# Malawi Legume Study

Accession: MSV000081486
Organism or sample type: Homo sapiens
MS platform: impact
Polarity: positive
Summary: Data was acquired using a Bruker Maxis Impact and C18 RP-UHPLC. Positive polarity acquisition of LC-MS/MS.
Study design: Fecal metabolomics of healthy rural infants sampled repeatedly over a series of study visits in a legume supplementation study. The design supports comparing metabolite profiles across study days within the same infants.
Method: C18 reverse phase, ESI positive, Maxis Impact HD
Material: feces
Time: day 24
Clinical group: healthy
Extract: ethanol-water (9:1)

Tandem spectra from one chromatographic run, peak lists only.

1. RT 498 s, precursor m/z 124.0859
```text
pk 83.064 2
pk 124.087 100
```

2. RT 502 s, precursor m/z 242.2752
```text
pk 97.101 90
pk 121.098 86
pk 162.066 100
pk 196.981 93
pk 233.904 69
```

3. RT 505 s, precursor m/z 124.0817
```text
pk 84.046 100
pk 115.964 71
```

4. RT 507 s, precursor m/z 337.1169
```text
pk 112.078 63
pk 139.119 94
pk 181.081 49
pk 199.138 100
pk 200.857 69
pk 200.878 74
pk 200.941 49
pk 256.260 71
pk 279.127 51
pk 297.332 54
pk 308.878 86
pk 321.238 94
pk 334.909 60
pk 335.107 86
```

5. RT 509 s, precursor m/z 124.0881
```text
pk 83.063 2
pk 84.048 1
pk 116.970 2
pk 124.087 100
```

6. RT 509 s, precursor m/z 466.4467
```text
pk 104.993 4
pk 123.115 4
pk 132.990 8
pk 150.128 11
pk 162.128 4
pk 162.900 6
pk 176.143 4
pk 229.043 3
pk 252.820 3
pk 252.882 6
pk 265.063 3
pk 284.819 3
pk 284.915 4
pk 302.963 3
pk 319.190 5
pk 350.851 4
pk 352.768 6
pk 398.919 4
pk 406.368 4
pk 449.417 3
pk 463.701 3
pk 464.299 3
pk 464.367 3
pk 464.427 48
pk 466.442 100
```

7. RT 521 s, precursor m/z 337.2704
```text
pk 81.072 23
pk 95.045 10
pk 112.054 9
pk 135.005 9
pk 135.113 8
pk 137.057 9
pk 153.128 12
pk 200.896 9
pk 201.062 8
pk 237.104 9
pk 245.222 17
pk 263.246 12
pk 286.947 10
pk 335.075 8
pk 335.174 12
pk 335.199 12
pk 335.262 9
pk 337.273 100
```

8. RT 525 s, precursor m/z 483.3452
```text
pk 80.951 6
pk 82.946 5
pk 90.980 7
pk 132.996 6
pk 133.985 7
pk 147.050 5
pk 173.055 7
pk 184.896 5
pk 217.030 6
pk 226.971 9
pk 231.209 7
pk 256.953 5
pk 261.878 5
pk 294.991 6
pk 313.269 9
pk 316.844 5
pk 341.294 6
pk 398.899 5
pk 421.392 6
pk 428.097 11
pk 443.966 5
pk 446.410 5
pk 450.363 6
pk 481.235 7
pk 481.295 7
pk 481.386 16
pk 481.447 5
pk 483.346 100
```

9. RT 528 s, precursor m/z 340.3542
```text
pk 80.949 7
pk 88.077 9
pk 95.084 7
pk 97.088 9
pk 146.069 5
pk 172.095 5
pk 185.030 7
pk 191.109 8
pk 241.068 7
pk 257.887 6
pk 259.092 7
pk 279.260 6
pk 310.306 6
pk 311.261 7
pk 325.256 8
pk 338.103 14
pk 338.344 10
pk 340.353 100
```

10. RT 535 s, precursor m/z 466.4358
```text
pk 80.947 3
pk 91.982 4
pk 124.036 3
pk 150.130 5
pk 156.157 3
pk 162.897 3
pk 171.140 4
pk 176.146 3
pk 189.146 3
pk 201.151 3
pk 212.152 3
pk 217.069 3
pk 220.755 3
pk 242.068 3
pk 259.204 4
pk 266.283 3
pk 284.808 3
pk 286.029 3
pk 296.035 4
pk 329.998 3
pk 350.811 4
pk 353.796 4
pk 353.820 4
pk 450.379 3
pk 464.128 4
pk 464.357 4
pk 464.421 43
pk 466.439 100
```

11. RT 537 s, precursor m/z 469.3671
```text
pk 83.066 6
pk 85.104 7
pk 97.066 6
pk 133.043 8
pk 145.098 7
pk 150.113 13
pk 151.150 5
pk 162.127 11
pk 176.140 5
pk 200.141 7
pk 200.949 7
pk 252.865 6
pk 310.987 7
pk 328.302 6
pk 352.812 8
pk 367.333 5
pk 400.066 5
pk 405.956 5
pk 409.378 5
pk 426.832 5
pk 451.233 5
pk 465.566 5
pk 466.442 90
pk 466.821 7
pk 467.301 9
pk 467.440 61
pk 467.538 6
pk 469.365 100
```

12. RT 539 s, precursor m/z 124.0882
```text
pk 83.061 2
pk 101.955 1
pk 115.963 2
pk 124.086 100
```
